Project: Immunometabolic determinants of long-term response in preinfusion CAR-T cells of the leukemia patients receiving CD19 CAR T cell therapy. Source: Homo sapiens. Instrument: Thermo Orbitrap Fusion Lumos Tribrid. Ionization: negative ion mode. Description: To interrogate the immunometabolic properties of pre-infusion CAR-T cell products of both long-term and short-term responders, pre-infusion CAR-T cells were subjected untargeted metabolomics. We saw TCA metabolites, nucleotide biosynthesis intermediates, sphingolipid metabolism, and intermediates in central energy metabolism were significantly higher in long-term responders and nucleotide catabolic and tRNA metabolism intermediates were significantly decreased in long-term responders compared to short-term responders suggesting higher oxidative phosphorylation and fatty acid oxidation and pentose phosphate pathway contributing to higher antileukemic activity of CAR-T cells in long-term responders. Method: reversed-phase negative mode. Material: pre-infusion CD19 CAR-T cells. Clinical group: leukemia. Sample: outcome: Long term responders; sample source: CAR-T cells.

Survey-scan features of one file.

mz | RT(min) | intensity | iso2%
164.0468 | 6.23 | 5.2e4 | -
155.0465 | 6.23 | 5.1e4 | -
130.0413 | 6.23 | 5.0e4 | -
106.0412 | 6.24 | 2.3e5 | -
148.0519 | 6.25 | 8.8e4 | -
202.4731 | 6.25 | 7.1e4 | -
126.0311 | 6.25 | 5.4e4 | -
315.1452 | 6.28 | 6.2e4 | -
202.0963 | 6.29 | 1.6e5 | -
137.0246 | 6.29 | 1.1e5 | 47
191.0139 | 6.29 | 6.2e4 | -
259.0013 | 6.30 | 3.5e5 | -
223.0285 | 6.30 | 1.2e5 | -
255.0265 | 6.30 | 9.4e4 | -
269.0054 | 6.30 | 9.0e4 | -
196.0258 | 6.30 | 6.1e4 | -
201.3519 | 6.30 | 6.0e4 | -
371.0308 | 6.30 | 5.8e4 | -
187.8616 | 6.30 | 5.5e4 | -
206.9880 | 6.33 | 1.2e5 | -
223.0953 | 6.33 | 7.0e4 | -
180.9898 | 6.34 | 3.1e5 | -
170.9878 | 6.34 | 2.5e5 | -
244.9857 | 6.34 | 2.0e5 | -
207.9307 | 6.34 | 1.5e5 | -
201.6854 | 6.34 | 1.5e5 | -
212.9977 | 6.34 | 1.3e5 | -
188.9982 | 6.34 | 1.2e5 | -
257.0055 | 6.34 | 1.1e5 | -
202.1062 | 6.34 | 9.0e4 | -
129.0196 | 6.34 | 8.6e4 | -
144.9920 | 6.34 | 8.4e4 | -
185.0822 | 6.34 | 8.2e4 | -
808.3120 | 6.34 | 7.2e4 | -
174.9992 | 6.34 | 7.1e4 | -
193.0100 | 6.34 | 6.8e4 | -
299.0160 | 6.34 | 6.6e4 | -
215.8688 | 6.34 | 6.0e4 | -
162.8395 | 6.35 | 1.2e5 | -
160.8424 | 6.35 | 1.2e5 | -
